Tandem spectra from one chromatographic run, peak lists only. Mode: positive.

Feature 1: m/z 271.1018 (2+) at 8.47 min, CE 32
strong (>30%): 153.0410 262.0996
medium (5-30%): 54.7959 55.0551 107.4451 110.0353 256.9071 317.1084 371.1592 455.6929

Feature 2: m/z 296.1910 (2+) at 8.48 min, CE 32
strong (>30%): 84.0444 130.0499 299.0615 417.3109
medium (5-30%): 85.0286 195.8775 225.8862 233.1588 251.8628 255.6693 265.0219 273.6864 281.0547 281.9103 283.0323 287.6801 334.2386 335.2378 418.3095 461.2925 462.3348 569.3198
weak (<5%): 84.0679 109.1779 177.8666 206.4138 213.8900 399.3033

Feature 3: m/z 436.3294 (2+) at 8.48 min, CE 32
strong (>30%): 81.0700 84.0810 98.0972 99.0804 112.1123 129.1396 215.1420 269.2227 299.2015 320.1843 427.3169 519.4291 537.4311
medium (5-30%): 71.0829 110.0717 169.1021 221.1517 268.2166 274.1829 317.2113 355.1826 392.1533 421.3561 426.8141 427.8190 718.3897 809.0146

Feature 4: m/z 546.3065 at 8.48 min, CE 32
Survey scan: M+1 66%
strong (>30%): 546.3021
medium (5-30%): 72.0809 83.0859 86.0968 107.0512 110.0713 201.1236 329.1396 386.1974 514.2732

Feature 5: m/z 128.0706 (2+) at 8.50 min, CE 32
strong (>30%): 82.0653 115.0147 128.0698
medium (5-30%): 55.0543 57.0447 86.0597 96.9370 97.0035 100.0757 113.0191 133.0257
weak (<5%): 114.9480

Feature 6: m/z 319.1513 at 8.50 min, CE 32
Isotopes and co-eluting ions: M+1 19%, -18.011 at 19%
strong (>30%): 319.1516
medium (5-30%): 220.8842
weak (<5%): 145.0648 202.8742 203.8802 218.8681 219.8762 301.1412 304.9440

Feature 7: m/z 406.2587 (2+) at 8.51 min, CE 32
strong (>30%): 81.0699 84.0811 99.0802 297.1840 315.1964 318.2150 363.2319 389.2947 431.3201 461.2989 479.3081
medium (5-30%): 74.1117 664.0846

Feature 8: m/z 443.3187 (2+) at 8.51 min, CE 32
strong (>30%): 84.0807 112.1122 425.3098 434.3138 434.8152
medium (5-30%): 81.0696 98.0963 129.1389 203.2230 398.7836 407.2946 407.7897 408.2883 416.3014 416.8008 417.2945 425.8074
weak (<5%): 72.0807 389.7798

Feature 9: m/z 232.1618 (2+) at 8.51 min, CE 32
strong (>30%): 84.0807 143.0703 183.9126 201.0484 214.1515 223.1576
medium (5-30%): 55.0544 81.0694 85.0284 86.0962 93.0698 155.0372 173.0488 174.1247 182.1071 188.1156 192.1576 193.1285 199.9439 200.1539 201.9233 213.9591 214.6526 217.9547 219.0261 302.7746 335.2280 403.2937

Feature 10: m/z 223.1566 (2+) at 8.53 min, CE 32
strong (>30%): 225.0428
medium (5-30%): 207.0321 227.0215

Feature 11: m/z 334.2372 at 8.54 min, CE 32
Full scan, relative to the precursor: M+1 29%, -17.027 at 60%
strong (>30%): 334.2412
medium (5-30%): 81.0708 161.1309 215.8468 302.8140

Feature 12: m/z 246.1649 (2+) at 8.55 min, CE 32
strong (>30%): 183.9124 199.9436 213.9594 217.9542 228.1554 237.1597
medium (5-30%): 70.0650 81.0699 112.0871 114.1024 165.9028 167.9182 168.9255 175.1181 185.9277 201.9226 203.9382 206.1580 207.1336 208.1380 214.1563 215.1639 216.1377 223.1620 228.6569 231.9688 237.6600
weak (<5%): 214.6571

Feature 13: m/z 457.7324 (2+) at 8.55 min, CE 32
strong (>30%): 72.0809 256.1286 403.2301 532.2736 631.3409
medium (5-30%): 70.0653 87.0555 88.0395 113.0709 152.0711 157.0613 183.1116 185.0569 201.1237 211.1093 212.1382 229.1176 239.1027 240.1360 251.1394 274.1866 284.1239 287.1363 304.1613 310.1780 405.7025 533.2786 632.3405

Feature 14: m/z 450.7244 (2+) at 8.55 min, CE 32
strong (>30%): 72.0809 334.2014 403.2306 432.2731
medium (5-30%): 81.0699 88.0392 99.0802 107.0729 157.0606 162.1282 170.0816 187.1095 207.1261 208.1323 212.1395 239.1036 251.1404 256.1297 274.1871 284.1192 287.1348 288.1946 291.8085 335.2057 398.6942 433.2762 518.2547 617.3285

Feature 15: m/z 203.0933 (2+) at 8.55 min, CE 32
strong (>30%): 112.1121 129.1388
medium (5-30%): 84.9598 97.1009 117.0210 125.0962 156.9636 170.9940 189.0014
weak (<5%): 185.0963

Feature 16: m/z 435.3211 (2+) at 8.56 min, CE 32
strong (>30%): 72.0806 81.0699 84.0809 98.0963 99.0802 112.1118 129.1391 297.1839 315.1924 426.3188 426.8163 519.4268 532.2751
medium (5-30%): 80.8151 119.8828 140.4308 183.1170 217.0794 260.2162 299.2021 390.2704 492.1037 501.4321 631.3448

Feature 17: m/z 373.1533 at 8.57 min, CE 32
strong (>30%): 179.0029 187.0280 197.0124 215.0239 355.1438

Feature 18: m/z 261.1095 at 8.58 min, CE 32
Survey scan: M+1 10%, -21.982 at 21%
strong (>30%): 261.1101
weak (<5%): 84.9587 135.0117 145.1010 153.0221 186.9277 214.9607 218.8631 247.0231

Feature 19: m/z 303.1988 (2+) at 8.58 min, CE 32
strong (>30%): 257.1936 280.1965 280.6982 303.1996
medium (5-30%): 110.0713 248.1884 257.6957 270.9195 288.9263

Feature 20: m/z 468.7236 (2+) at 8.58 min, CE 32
strong (>30%): 446.7293 447.2301
medium (5-30%): 72.0808 110.0713 163.1110 190.8749 208.8831 212.1408 215.7700 240.1377 280.9412 302.7845 308.9343 352.2122 382.2096 450.2798 451.2529
weak (<5%): 131.7235 139.5051

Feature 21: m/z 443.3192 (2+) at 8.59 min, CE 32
strong (>30%): 81.0699 84.0811 112.1123 302.7905 434.3170 434.8170
medium (5-30%): 70.0645 83.0175 89.8732 122.5570 129.1030 129.1386 398.7783 416.3063 425.3139 425.8019

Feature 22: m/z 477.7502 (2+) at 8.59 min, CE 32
strong (>30%): 84.0447 84.0810 110.0716 129.1031 133.0611 156.0795 201.1246 204.1428 215.6754 302.7746 442.2287 455.2103 459.2057 460.2401 513.3148 531.3221 560.9818 797.7608
medium (5-30%): 70.0659 91.1697 243.6753 343.1210 390.6897 428.2851

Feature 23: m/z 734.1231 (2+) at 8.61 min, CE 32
strong (>30%): 110.0715 120.0814 129.1028 136.0758 723.3707 723.6177 743.8812 800.4342
medium (5-30%): 101.0708 130.0489 155.1176 185.1640 201.1237 229.1163 357.1766 617.3260 694.3441 694.8505 718.8642 723.1184 729.6081 729.8531 730.1033 730.3649 744.3752 800.9400 978.9868 979.4534

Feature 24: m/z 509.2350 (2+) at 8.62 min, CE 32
strong (>30%): 158.0924 175.1192 201.1245 299.2010 491.3235 648.3169
medium (5-30%): 81.0699 86.0964 88.0389 110.0714 112.0876 115.0863 116.0699 127.3226 130.0663 157.1069 159.1185 171.1167 183.1154 281.1910 317.2137 392.2623 431.2917 456.2890 474.2951 639.8127 648.8214 649.3075

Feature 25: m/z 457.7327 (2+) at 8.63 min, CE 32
strong (>30%): 116.0343 440.2655
medium (5-30%): 81.0696 95.0851 106.0497 121.1005 158.0455 263.2018 299.1995 300.2033 317.2125 318.2139 422.2582
weak (<5%): 93.0700 147.1170 439.2391

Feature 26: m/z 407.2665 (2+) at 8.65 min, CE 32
strong (>30%): 81.0702 99.0807 236.1663 297.1850 315.1984 320.2210 365.2437 389.1649 390.3006 463.3105 481.3289
medium (5-30%): 72.0801 84.0813 93.3526 126.9707 138.9691 147.9530 213.1263 336.2484 371.1525 380.2490 445.3048 464.3236 482.3281

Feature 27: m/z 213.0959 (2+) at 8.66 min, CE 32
strong (>30%): 186.0801 195.0852 198.9868 204.0910
medium (5-30%): 79.0543 81.0699 84.9599 88.0756 91.0544 129.0723 131.0841 143.0847 157.0666 159.0141 168.0799 168.9747 171.0795 172.0852 177.0840 181.0873 182.9889 183.9127 185.1322 186.5811 195.1207 195.5871 201.9255 204.5923

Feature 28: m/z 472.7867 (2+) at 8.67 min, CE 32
strong (>30%): 129.1023 187.1441 215.1391
medium (5-30%): 74.0602 84.0808 86.0964 101.0709 142.1228 188.1472 242.1864 243.1347 375.2238 583.3814 730.4351
weak (<5%): 143.1178 344.1822 488.3080 731.4363

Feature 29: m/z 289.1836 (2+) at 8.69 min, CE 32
strong (>30%): 87.0553 217.1219 218.6513 227.6567 271.1686
medium (5-30%): 84.0811 85.0290 95.0859 99.0079 157.1025 169.1018 171.1169 200.1546 210.1372 219.1465 225.1644 228.1586 231.1421 236.6620 237.1626 240.1481 241.6560 250.6599 334.2406 417.3129 418.2989 463.3136 464.3212

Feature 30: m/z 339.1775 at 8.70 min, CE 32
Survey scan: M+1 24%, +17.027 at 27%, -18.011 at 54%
strong (>30%): 339.1804
medium (5-30%): 321.1644
weak (<5%): 130.0652 218.8656 220.8878 302.7829 304.9369 322.9489

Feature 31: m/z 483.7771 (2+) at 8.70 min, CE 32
strong (>30%): 154.0498 182.0450 183.0489 187.1458 200.0552 201.0593 264.2034 300.2068 401.2508 465.2684 483.7758
medium (5-30%): 81.0699 84.0442 86.0964 93.0700 95.0858 110.0717 121.1018 135.1170 155.0536 174.0775 201.1243 263.2005 274.1865 383.2448 419.2611 437.2749 752.4062

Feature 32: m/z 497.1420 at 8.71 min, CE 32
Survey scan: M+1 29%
strong (>30%): 321.1098
weak (<5%): 86.0966

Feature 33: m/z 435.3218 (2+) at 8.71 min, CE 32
strong (>30%): 81.0698 84.0811 112.1126 290.1732 299.2000 335.1991 426.3179 426.8190 535.4213
medium (5-30%): 98.0964 99.0800 110.0715 129.1393 236.1506 317.2095 321.6976 427.3186 519.4261 763.8051

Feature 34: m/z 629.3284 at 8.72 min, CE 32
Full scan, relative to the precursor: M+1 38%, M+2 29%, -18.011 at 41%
strong (>30%): 84.0443 86.0964 110.0716 611.3151 629.3370
medium (5-30%): 84.0804 129.1018 192.8811 300.0589

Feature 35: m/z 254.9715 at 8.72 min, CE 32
strong (>30%): 84.9599 139.0733 198.9261 211.0267 223.0615 225.0419 227.0248 240.9368 241.0379 254.9714
medium (5-30%): 133.1000 140.0490 209.0103

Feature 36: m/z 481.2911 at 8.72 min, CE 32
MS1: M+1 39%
strong (>30%): 481.2955
medium (5-30%): 84.0444 84.0810 436.3005 463.2999
weak (<5%): 69.0697 81.0698 99.0785 110.0708 125.0967 130.0504 143.0861 154.0197 187.1136 201.1259 236.1648 299.1979 303.8071 317.2177 334.2408 352.2490 381.2388 419.8514 464.2629

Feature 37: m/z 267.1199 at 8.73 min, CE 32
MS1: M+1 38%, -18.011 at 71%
strong (>30%): 84.0806 84.9597 107.0489 224.9343

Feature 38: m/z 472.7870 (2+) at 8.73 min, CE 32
strong (>30%): 130.0501 454.2795
medium (5-30%): 84.0440 84.0805 102.0547 172.0592 187.1470 372.1514 427.2066 428.2837 429.2891 455.2820
weak (<5%): 81.0696 110.0720 129.1016 135.1172 146.0819 263.1983 436.2703

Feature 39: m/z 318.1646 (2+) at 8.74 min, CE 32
strong (>30%): 300.2026 613.3362
medium (5-30%): 90.7505 90.9328 172.1217 202.8728 218.8698 220.8845 229.1447 282.1913 322.9502 354.6213 614.3393

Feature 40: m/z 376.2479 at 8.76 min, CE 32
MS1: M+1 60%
strong (>30%): 376.2488
medium (5-30%): 164.1085 177.1154 190.1244 249.1740
weak (<5%): 151.1008 162.0918 163.0980 176.1081 218.1537

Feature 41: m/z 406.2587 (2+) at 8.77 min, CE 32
strong (>30%): 81.0699 99.0805 297.1850 363.2260 461.3019
medium (5-30%): 84.0809 95.0852 107.0865 131.0854 213.1259 236.1481 315.1955 318.2100 332.2223 364.2323 370.2315 379.2458 379.7481 388.2474 388.7451 397.2542 397.7511 416.2809 443.2921 462.3029 479.3053 480.3173 677.4144

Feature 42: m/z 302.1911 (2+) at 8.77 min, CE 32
strong (>30%): 256.0964 256.1844 279.1887 302.1945
medium (5-30%): 110.0717 120.0083 195.9267 213.1495 247.1827 256.6878 270.1840 279.6917 287.8577 288.9264
weak (<5%): 253.8676 353.3651

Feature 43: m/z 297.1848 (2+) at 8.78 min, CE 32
strong (>30%): 297.1844 299.0617
medium (5-30%): 84.0442 130.0505 265.0220 279.1739 281.0520 283.0306 300.0603

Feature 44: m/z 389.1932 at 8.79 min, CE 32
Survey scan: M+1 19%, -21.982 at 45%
strong (>30%): 389.1932
weak (<5%): 84.0803 116.9921 177.1965 371.1814

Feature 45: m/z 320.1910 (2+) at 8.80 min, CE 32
strong (>30%): 274.1856 297.1885 297.6891 320.1927
medium (5-30%): 103.0545 110.0715 221.8851 251.1828 265.1820 274.6870
weak (<5%): 266.6830 336.2520

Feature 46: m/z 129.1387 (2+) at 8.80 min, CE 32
strong (>30%): 115.0147
medium (5-30%): 84.0445 84.0807 97.0037 112.1126 113.0191 127.0348 129.1381 133.0251
weak (<5%): 96.9378

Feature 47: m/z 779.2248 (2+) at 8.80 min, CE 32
strong (>30%): 110.0716 1535.3925 1536.3956 1537.3833
medium (5-30%): 120.0790 129.1014 136.0744 221.1033 249.0987

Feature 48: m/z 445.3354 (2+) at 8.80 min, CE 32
strong (>30%): 112.1122 436.3319 436.8298 445.3297
medium (5-30%): 70.0654 81.0702 84.0809 86.0968 98.0963 99.0809 110.0727 129.1026 129.1385 345.1681 391.7854 392.2938 409.7969 410.3001 417.8333 418.3148 418.8063 419.3084 427.3312 427.8180 435.8205
weak (<5%): 204.7295 280.8828 890.2762

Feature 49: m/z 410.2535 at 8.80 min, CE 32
strong (>30%): 262.1802 378.2647 392.2393
medium (5-30%): 105.0700 186.0922 218.0817 234.1510 240.0635 280.1546 346.2316 372.4425 374.2113

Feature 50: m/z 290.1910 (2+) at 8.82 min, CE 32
strong (>30%): 87.0555 99.0078 211.1462 214.6680 219.6596 220.1541 228.6646 233.6568 419.3279 465.3320
medium (5-30%): 84.0811 98.0240 201.1615 205.6617 206.1591 215.1693 218.8697 227.1613 229.1666 234.1578 237.6729 242.6619 243.1615 251.6686 336.2546 420.3173 501.3311 545.3204

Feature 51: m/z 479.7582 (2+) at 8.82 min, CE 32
strong (>30%): 84.0445 86.0965 148.0604 201.1234 229.1182 328.1865
medium (5-30%): 72.0808 101.0708 102.0550 129.0658 130.0499 141.1021 156.1024 185.1656 199.1790 202.1263 213.1598 240.0983 241.0825 258.1083 259.0926 276.1182 352.1118 441.2683
weak (<5%): 243.1352 326.2421 388.1348 397.1966

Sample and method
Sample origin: Homo sapiens
MS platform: Thermo Q Exactive HF-X Orbitrap
Study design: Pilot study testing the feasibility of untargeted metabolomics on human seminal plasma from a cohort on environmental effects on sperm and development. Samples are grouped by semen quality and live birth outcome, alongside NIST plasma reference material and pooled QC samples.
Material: seminal plasma
Birth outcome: Not-live birth
Clinical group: normal semen quality
Sample: chromatography: Reversed phase; Acquity UPLC HSS T3 C18 (100 x 2.1mm, 1.8um); seminal quality: NSQ
Study: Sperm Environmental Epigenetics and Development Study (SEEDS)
